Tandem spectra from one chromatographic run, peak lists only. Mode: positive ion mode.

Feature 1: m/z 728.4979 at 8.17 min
728.498:100 726.018:19 726.524:13 175.134:10 117.092:8 244.165:6 718.025:5 724.597:4 115.075:4 215.146:4 724.390:4 725.467:4 717.506:4 233.181:3

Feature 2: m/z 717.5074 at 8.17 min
117.090:100 175.133:56 215.145:55 186.122:48 233.177:41 505.335:41 244.168:31 273.186:29 115.075:22 101.093:20 715.522:20 177.122:19 389.250:18 299.258:17

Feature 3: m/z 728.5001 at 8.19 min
728.501:100 726.526:14 726.016:9 117.088:5 273.190:3 244.166:3 563.372:3 81.032:3 337.105:3 175.139:3 621.410:3 725.539:3 99.082:3 233.181:3

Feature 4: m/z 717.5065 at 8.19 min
175.133:100 186.124:80 117.092:74 244.166:61 215.147:55 233.172:38 255.158:36 302.205:35 679.471:34 273.187:29 118.093:28 447.288:27 563.384:27 715.522:25

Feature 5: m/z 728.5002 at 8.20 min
728.500:100 726.525:11 726.018:10 117.092:7 175.137:5 186.126:4 244.169:4 273.191:4 621.426:3 233.174:2 215.148:2 505.333:2 726.449:2 718.017:2

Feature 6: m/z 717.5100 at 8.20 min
117.090:100 186.125:89 244.162:57 175.134:53 215.143:40 273.187:30 115.074:29 505.341:27 389.251:26 621.420:22 233.175:21 87.043:19 447.292:19 564.382:18

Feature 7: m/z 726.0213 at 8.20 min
175.131:100 726.014:86 723.597:64 724.391:52 186.128:49 233.174:48 331.234:47 724.479:45 117.089:44 718.013:44 723.539:43 723.400:42 273.186:38 215.149:38

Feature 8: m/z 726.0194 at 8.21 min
726.021:100 723.394:84 117.090:57 723.591:47 722.588:47 717.505:39 723.502:39 101.096:31 175.134:31 389.255:30 724.399:30 273.186:26 563.377:24 715.041:23

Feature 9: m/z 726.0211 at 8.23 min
723.403:100 724.396:54 726.015:52 722.591:47 175.130:40 723.601:37 117.090:36 244.164:35 99.081:29 724.478:26 679.455:22 563.376:21 101.096:19 722.489:19

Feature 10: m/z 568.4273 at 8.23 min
568.427:100 145.103:28 119.085:23 476.358:21 311.317:20 81.032:18 283.286:18 197.131:18 289.151:18 299.279:16 282.277:14 281.295:14 566.379:13 161.095:12

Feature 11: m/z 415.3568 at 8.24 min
415.360:100 397.343:5 413.348:5 413.323:4 149.101:4 135.117:4 261.162:4 177.125:3 97.094:3 133.089:3 186.929:3 187.141:3 394.987:3 401.338:3

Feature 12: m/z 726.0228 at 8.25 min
726.024:100 723.389:83 117.090:66 724.401:59 505.338:47 718.010:37 724.049:29 723.584:28 723.481:26 723.536:25 724.479:25 331.226:24 244.169:24 447.287:24

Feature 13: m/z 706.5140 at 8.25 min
365.135:100 117.092:75 175.134:68 108.086:64 233.177:59 166.128:37 366.142:36 115.075:28 87.045:24 309.222:22 291.220:22 99.080:19 262.195:19 702.960:18

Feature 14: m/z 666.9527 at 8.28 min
87.045:100 666.954:87 664.463:30 664.613:27 258.166:23 664.978:21 663.455:20 229.141:15 337.102:14 599.426:13 221.152:12 90.976:12 262.181:11 81.028:11

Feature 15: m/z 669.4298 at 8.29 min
669.433:100 87.044:22 666.950:20 667.467:16 229.142:6 200.120:5 666.476:4 666.630:4 99.082:4 287.184:4 647.418:3 413.262:3 666.872:3 203.126:3

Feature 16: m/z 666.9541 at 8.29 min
87.043:100 666.955:98 665.432:30 145.084:28 200.118:22 664.419:20 663.474:19 663.415:19 664.610:19 619.415:15 229.146:14 476.293:11 602.357:10 359.194:10

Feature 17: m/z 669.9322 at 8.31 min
669.932:100 666.953:32 87.045:27 667.454:24 646.418:12 667.950:9 311.293:9 203.129:7 283.009:6 667.518:6 413.272:5 646.936:4 647.407:4 81.033:4

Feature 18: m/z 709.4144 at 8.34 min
709.414:100 707.398:47 365.139:19 337.109:10 653.353:6 175.134:6 117.092:6 338.107:5 651.336:5 366.138:4 654.350:4 707.506:4 87.043:4 505.291:4

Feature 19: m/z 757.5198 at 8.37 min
757.520:100 755.042:16 755.547:13 365.133:6 366.143:3 747.047:3 215.146:3 563.381:3 273.188:2 389.253:2 117.089:2 233.175:2 175.129:2 186.121:2

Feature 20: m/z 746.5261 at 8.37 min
117.092:100 175.133:73 215.148:63 244.166:52 273.186:48 233.174:39 115.074:31 505.337:29 186.122:27 291.216:26 81.030:25 313.200:22 743.515:21 118.095:19

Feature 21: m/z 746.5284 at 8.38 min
117.090:100 175.132:91 215.144:82 186.124:64 273.186:51 99.080:43 233.175:38 157.105:34 244.164:34 302.208:33 176.140:33 563.378:28 621.417:25 331.219:24

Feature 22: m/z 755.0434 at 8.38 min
755.042:100 117.089:37 175.135:35 215.143:35 302.205:24 747.039:22 233.177:21 365.131:21 244.166:21 389.255:18 447.299:14 101.095:14 273.181:13 679.459:12

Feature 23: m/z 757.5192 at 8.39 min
757.521:100 755.047:16 755.547:14 117.090:5 273.185:3 365.135:3 746.535:3 175.134:3 302.210:2 215.143:2 331.229:2 754.516:2 737.505:2 447.295:2

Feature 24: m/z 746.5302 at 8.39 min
117.091:100 175.133:69 186.125:43 244.164:41 273.185:40 233.174:36 447.292:20 157.103:19 215.143:17 389.253:16 270.709:16 99.080:15 313.200:15 81.031:15

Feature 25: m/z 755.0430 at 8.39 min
755.040:100 117.092:68 365.139:31 389.248:29 175.135:28 215.150:25 753.524:25 291.214:24 447.285:23 752.554:23 273.185:22 746.535:20 115.073:17 622.422:17

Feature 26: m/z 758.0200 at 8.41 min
758.023:100 755.546:21 755.044:19 756.513:9 756.043:7 117.091:7 186.125:6 175.132:5 215.146:4 747.029:3 302.209:3 273.184:3 447.294:3 621.421:3

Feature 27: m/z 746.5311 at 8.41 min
117.091:100 233.173:56 244.165:55 175.133:53 186.121:48 215.146:43 447.288:39 389.247:38 273.185:37 99.081:35 302.209:31 157.120:29 679.456:28 505.339:26

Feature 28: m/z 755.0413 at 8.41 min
755.041:100 117.089:39 505.335:27 447.297:21 175.134:20 563.387:19 679.465:18 273.187:18 753.080:17 621.419:16 747.027:16 244.167:16 233.177:14 753.495:14

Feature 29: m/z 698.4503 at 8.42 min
698.454:100 696.477:25 695.973:21 87.043:19 200.120:9 229.143:7 675.950:6 696.553:5 203.125:5 117.090:4 675.459:4 695.494:3 646.927:3 647.414:3

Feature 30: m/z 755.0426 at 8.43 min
755.044:100 505.332:34 244.164:34 752.572:28 117.093:25 273.694:23 233.174:21 371.236:20 447.285:19 273.188:18 563.379:17 81.032:17 175.133:16 87.041:16

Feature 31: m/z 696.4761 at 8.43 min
87.044:100 696.474:85 693.500:25 693.454:22 693.996:19 675.461:16 337.108:15 694.502:12 676.975:11 646.929:11 146.086:10 200.120:10 316.207:10 88.047:10

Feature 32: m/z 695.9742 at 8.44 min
695.973:100 87.044:73 693.499:19 693.989:15 258.166:13 229.147:10 675.955:8 145.088:7 522.542:6 203.131:6 359.198:6 341.200:5 692.442:5 319.216:5

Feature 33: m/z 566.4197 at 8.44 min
566.423:100 282.279:19 564.472:16 563.382:13 563.440:12 564.399:11 310.318:11 563.315:9 111.113:8 327.336:7 210.781:7 283.280:6 365.137:6 433.741:6

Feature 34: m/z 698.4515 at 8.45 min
698.452:100 87.044:19 695.970:19 696.470:17 675.953:6 115.075:3 695.529:3 81.032:3 229.140:3 261.172:3 145.085:3 258.160:2 311.294:2 695.474:2

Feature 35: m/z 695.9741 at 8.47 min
695.969:100 87.044:96 693.502:53 675.945:25 117.089:25 694.003:20 692.476:15 145.085:14 258.166:13 287.189:13 337.110:12 399.234:12 675.450:12 522.533:11

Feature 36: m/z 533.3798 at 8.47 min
533.382:100 531.382:18 531.420:13 282.275:13 530.851:10 530.422:10 128.146:5 531.676:5 270.758:4 530.460:4 133.103:3 133.084:3 249.107:3 174.154:3

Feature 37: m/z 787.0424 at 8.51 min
787.041:100 784.063:14 784.566:12 785.064:11 117.092:7 783.602:5 186.123:4 175.132:3 447.281:3 81.031:3 769.267:2 783.534:2 429.275:2 365.130:2

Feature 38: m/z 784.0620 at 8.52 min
784.062:100 117.090:80 781.591:60 175.134:42 233.169:38 563.375:33 291.216:30 619.424:27 780.529:27 101.069:25 782.078:25 337.111:24 782.531:23 292.211:22

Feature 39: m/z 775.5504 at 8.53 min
117.090:100 215.143:62 186.123:52 233.174:50 175.134:41 773.509:34 337.107:33 81.032:26 365.144:21 302.206:21 115.077:21 331.227:20 273.192:17 447.322:16

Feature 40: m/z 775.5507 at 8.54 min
117.090:100 186.123:45 175.133:38 215.146:30 273.190:30 244.164:28 233.175:22 737.510:21 302.709:21 389.252:19 505.335:17 99.080:16 291.219:15 621.414:13

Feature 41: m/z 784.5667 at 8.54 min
784.566:100 117.090:45 233.175:36 175.135:35 679.463:19 447.286:18 505.333:16 750.576:15 215.146:15 781.581:14 737.508:14 775.555:13 331.208:13 783.061:12

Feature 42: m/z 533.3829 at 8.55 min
533.382:100 531.425:25 282.277:23 530.416:21 531.383:18 175.137:12 118.082:6 337.102:6 420.431:6 530.352:6 237.108:5 278.937:5 156.102:5 530.217:5

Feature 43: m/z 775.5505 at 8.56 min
117.091:100 175.132:61 244.167:54 215.147:43 233.177:37 186.125:32 273.189:31 302.208:28 505.335:27 389.254:19 563.373:18 176.135:17 331.213:15 291.214:13

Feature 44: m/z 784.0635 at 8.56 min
784.060:100 117.091:39 244.163:17 781.568:16 679.460:15 505.328:14 273.186:14 781.509:14 175.132:13 621.422:12 447.293:12 389.253:11 563.379:11 365.136:10

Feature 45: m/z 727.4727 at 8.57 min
727.474:100 724.998:46 725.499:26 87.044:22 258.170:5 337.097:4 229.146:3 81.031:3 704.454:3 203.125:3 401.222:3 704.968:2 725.149:2 88.050:2

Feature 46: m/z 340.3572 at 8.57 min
340.360:100 338.107:18 338.340:8 163.075:5 88.077:4 95.084:3 105.032:3 89.077:2 121.101:2 139.118:2 226.225:2 212.212:2 167.101:1 157.116:1

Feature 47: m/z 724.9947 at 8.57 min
724.997:100 87.044:55 337.103:24 233.171:16 200.121:15 117.089:14 145.082:13 723.030:12 722.514:11 721.498:10 704.464:10 721.462:9 81.032:8 258.163:8

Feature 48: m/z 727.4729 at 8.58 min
727.472:100 725.498:30 724.996:28 87.044:14 229.143:5 200.124:4 203.126:3 704.468:3 258.165:3 337.104:3 81.032:3 99.079:3 287.183:2 88.046:2

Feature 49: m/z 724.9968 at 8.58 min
87.043:100 724.996:83 722.533:28 203.129:27 723.021:20 81.031:15 229.143:14 704.467:14 337.103:13 175.134:10 108.087:9 101.069:9 704.974:9 316.710:8

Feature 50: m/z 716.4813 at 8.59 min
87.044:100 200.129:23 229.143:20 203.127:18 117.090:15 287.185:12 337.107:12 414.307:9 714.501:9 287.682:9 415.310:9 215.140:8 175.126:8 115.077:8

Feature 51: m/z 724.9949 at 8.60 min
724.994:100 87.044:75 723.018:29 704.466:19 722.529:18 337.095:15 229.140:15 117.089:14 81.031:14 705.533:8 203.128:8 650.411:8 591.371:8 721.490:8

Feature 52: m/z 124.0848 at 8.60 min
124.087:100 116.972:2 84.043:1

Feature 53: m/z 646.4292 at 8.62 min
646.429:100 337.102:86 643.960:19 644.471:19 631.485:16 623.431:13 99.081:12 429.286:10 643.503:10 133.085:9 234.220:8 215.164:8 305.181:7 191.153:6

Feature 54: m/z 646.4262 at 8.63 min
337.105:100 646.432:90 643.949:30 644.464:29 206.143:20 99.080:17 338.106:8 133.091:8 643.479:7 115.074:7 429.295:7 643.424:6 644.113:6 195.152:6

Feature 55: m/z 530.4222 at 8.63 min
530.419:100 386.379:13 442.401:8 495.404:8 441.407:8 136.074:8 144.064:8 408.152:7 152.155:6 496.393:6 317.224:6 117.089:5 179.135:5 190.904:5

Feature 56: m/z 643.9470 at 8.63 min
643.951:100 640.915:61 640.407:44 641.424:37 235.161:34 117.092:33 477.355:32 157.124:30 206.145:26 253.119:26 337.105:24 641.930:24 248.836:23 325.220:20

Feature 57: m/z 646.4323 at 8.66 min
646.428:100 337.104:60 644.454:18 643.945:13 206.142:12 643.495:7 643.188:7 338.116:6 477.348:6 644.529:6 157.120:5 99.078:5 264.190:5 87.043:5

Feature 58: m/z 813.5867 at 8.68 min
813.591:100 809.462:88 175.135:66 810.474:64 157.124:57 117.094:57 737.502:56 621.424:55 563.371:51 286.856:48 810.612:47 505.331:42 554.375:41 337.113:40

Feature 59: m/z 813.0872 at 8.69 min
813.086:100 117.093:56 809.458:43 467.313:42 233.171:38 175.135:35 337.101:34 612.417:31 215.147:29 371.239:21 796.546:21 505.325:21 810.463:21 101.094:20

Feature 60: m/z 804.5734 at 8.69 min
117.089:100 175.133:73 215.146:62 273.187:54 87.042:49 233.175:47 633.450:38 157.118:38 447.295:37 291.214:37 101.095:34 621.418:33 804.584:31 244.169:29

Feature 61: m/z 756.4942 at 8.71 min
756.496:100 754.517:38 754.015:28 87.044:22 337.104:13 733.491:8 88.049:4 753.562:4 704.490:4 117.088:3 704.967:3 733.984:3 203.122:3 201.169:3

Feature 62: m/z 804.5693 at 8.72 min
117.091:100 175.132:85 215.146:53 244.165:46 355.030:46 233.174:44 273.185:36 101.095:36 186.124:30 115.074:26 99.079:24 81.031:22 679.467:21 737.502:17

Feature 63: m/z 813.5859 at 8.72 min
813.583:100 117.092:41 175.133:18 233.173:18 447.291:15 389.252:13 505.336:13 737.509:12 810.610:11 331.211:10 805.580:10 621.416:9 804.578:9 87.045:9

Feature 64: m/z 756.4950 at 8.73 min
756.494:100 754.015:35 754.518:25 337.104:16 87.044:13 733.997:5 733.495:4 203.125:3 734.502:2 365.137:2 338.109:2 200.118:2 88.047:2 117.093:2

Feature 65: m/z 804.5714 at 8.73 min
117.090:100 175.133:89 273.187:45 244.165:37 302.206:34 233.175:33 215.147:30 505.339:24 186.126:22 313.200:22 563.376:21 389.253:20 447.291:19 81.029:18

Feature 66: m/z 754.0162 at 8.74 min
754.017:100 87.044:45 337.108:21 751.538:14 752.047:13 145.086:12 733.488:12 750.546:7 261.170:7 710.491:6 475.286:6 175.132:5 733.981:5 751.471:5

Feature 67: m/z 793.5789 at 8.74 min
117.090:100 233.176:84 175.134:72 291.214:60 262.198:33 166.128:22 204.150:22 157.121:20 101.096:20 99.077:19 349.262:17 291.729:16 791.540:16 466.350:14

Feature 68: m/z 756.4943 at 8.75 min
756.492:100 754.016:35 754.513:23 87.044:15 337.106:13 733.508:5 203.128:4 734.501:3 229.142:2 200.121:2 338.104:2 733.992:2 258.164:2 753.517:2

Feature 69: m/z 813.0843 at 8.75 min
813.085:100 117.089:27 447.295:24 621.418:19 233.174:17 737.503:16 810.611:15 389.251:14 186.121:13 679.456:13 175.131:12 680.463:12 505.331:12 99.081:11

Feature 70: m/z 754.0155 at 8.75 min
754.016:100 87.043:56 337.105:46 751.545:29 258.166:21 733.495:20 733.993:16 752.032:15 338.111:12 751.494:12 734.490:9 81.031:9 203.132:9 175.134:8

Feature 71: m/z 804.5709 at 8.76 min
117.090:100 175.132:95 215.144:70 233.175:66 244.165:60 273.186:59 186.125:51 679.458:34 99.081:34 302.210:33 87.045:29 621.422:29 505.335:27 115.075:26

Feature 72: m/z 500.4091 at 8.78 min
500.411:100 87.042:17 456.411:16 457.422:16 498.400:12 284.807:11 188.909:9 484.386:9 96.052:9 266.232:9 80.049:8 101.069:8 262.164:8 457.272:8

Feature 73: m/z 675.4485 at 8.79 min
675.448:100 365.135:100 337.102:30 357.281:27 673.466:25 672.965:22 299.256:14 157.118:10 366.143:9 99.082:8 264.180:7 81.068:6 672.514:5 301.257:5

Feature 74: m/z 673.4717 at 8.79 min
673.472:100 670.438:52 669.939:35 87.043:34 671.502:33 299.259:32 157.124:32 671.456:28 357.277:25 652.456:25 670.969:22 652.943:22 365.140:18 631.406:17

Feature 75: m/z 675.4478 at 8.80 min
675.451:100 365.136:76 337.105:37 673.470:27 672.969:24 357.280:12 99.081:9 672.498:8 299.256:6 293.202:5 157.120:5 87.043:5 673.924:5 81.031:5

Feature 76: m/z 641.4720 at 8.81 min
641.480:100 325.196:40 337.105:33 87.045:31 639.508:22 147.120:16 175.135:16 313.205:15 639.454:14 639.593:14 99.083:12 211.093:12 249.045:11 612.443:11

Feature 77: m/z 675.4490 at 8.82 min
365.136:100 675.448:96 337.104:41 672.970:34 673.478:27 366.137:20 672.505:14 672.449:10 175.130:9 215.163:8 357.280:8 338.107:7 87.044:7 235.166:5

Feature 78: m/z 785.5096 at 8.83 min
785.517:100 783.537:32 783.579:28 783.034:21 115.071:11 781.561:11 229.146:10 87.044:9 429.269:9 365.145:9 782.581:8 783.187:8 345.737:7 763.018:7

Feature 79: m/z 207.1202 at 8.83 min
165.114:100 148.087:57 166.098:45 124.085:30 83.059:22 167.102:17 150.067:7 107.052:4 125.071:4 150.092:4 161.066:4 125.050:4 164.910:4

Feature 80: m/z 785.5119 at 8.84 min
785.517:100 783.040:40 783.544:39 87.043:27 783.589:22 115.076:12 337.101:11 200.121:11 365.139:10 229.140:10 145.081:8 244.174:8 258.160:8 473.361:8

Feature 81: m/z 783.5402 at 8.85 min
783.539:100 87.044:93 763.011:45 762.513:35 203.130:28 781.558:25 763.514:24 780.558:23 781.060:22 341.196:21 229.145:21 117.089:17 734.016:16 366.133:15

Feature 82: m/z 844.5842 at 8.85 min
844.584:100 842.607:25 842.119:15 337.108:15 365.133:10 841.242:9 807.991:9 841.562:7 233.177:7 338.103:7 841.663:7 841.187:6 842.249:6 841.933:6

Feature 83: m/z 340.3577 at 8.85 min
340.356:100 338.109:33 338.339:14 163.076:9 105.038:5 140.904:3 338.048:3 321.320:3 105.070:2 322.263:2 180.069:2 256.264:2 143.985:2 177.157:2

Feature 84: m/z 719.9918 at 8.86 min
719.995:100 717.026:27 87.045:20 717.518:20 264.270:19 698.556:16 698.469:16 235.160:13 717.448:10 429.285:10 322.727:9 718.350:9 718.474:8 718.007:8

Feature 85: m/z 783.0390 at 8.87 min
783.041:100 87.043:67 762.517:45 780.562:36 763.010:26 763.518:16 341.194:13 229.143:12 779.518:12 733.493:12 241.100:12 203.127:10 781.061:10 175.133:9

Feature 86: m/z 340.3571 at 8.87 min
340.357:100 338.108:51 338.347:12 163.073:11 88.074:4 123.125:4 102.094:4 338.186:3 338.065:3 86.097:3 83.086:3 105.034:3 116.107:2 321.313:2

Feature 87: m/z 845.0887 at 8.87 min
845.082:100 842.106:16 842.600:15 843.570:10 843.108:10 808.003:10 841.581:8 117.090:7 244.164:4 841.900:3 365.138:3 175.137:3 233.175:3 842.547:3

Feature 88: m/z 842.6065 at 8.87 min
842.619:100 117.090:46 840.611:35 839.573:28 840.906:28 841.069:28 365.137:25 839.609:25 175.133:24 157.122:23 233.176:23 838.574:20 737.517:19 264.191:18

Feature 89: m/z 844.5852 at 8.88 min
844.582:100 842.605:16 842.104:15 807.997:7 841.575:5 841.232:4 365.131:3 117.090:3 244.169:3 389.254:2 366.138:2 841.931:2 842.269:2 337.101:2

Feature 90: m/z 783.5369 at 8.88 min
783.536:100 87.044:73 780.557:28 762.507:24 763.023:22 81.032:15 337.101:13 200.124:12 229.149:11 781.055:9 145.087:9 733.488:9 781.532:8 464.285:8

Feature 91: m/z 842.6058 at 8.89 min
842.611:100 117.091:43 679.473:19 337.108:17 331.235:16 175.133:14 839.532:12 839.662:12 365.133:11 839.596:11 291.222:10 841.103:10 186.124:9 737.496:9

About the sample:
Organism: Homo sapiens
Acquired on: maXis
Run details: material: feces
Data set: Danone fermentation study
MassIVE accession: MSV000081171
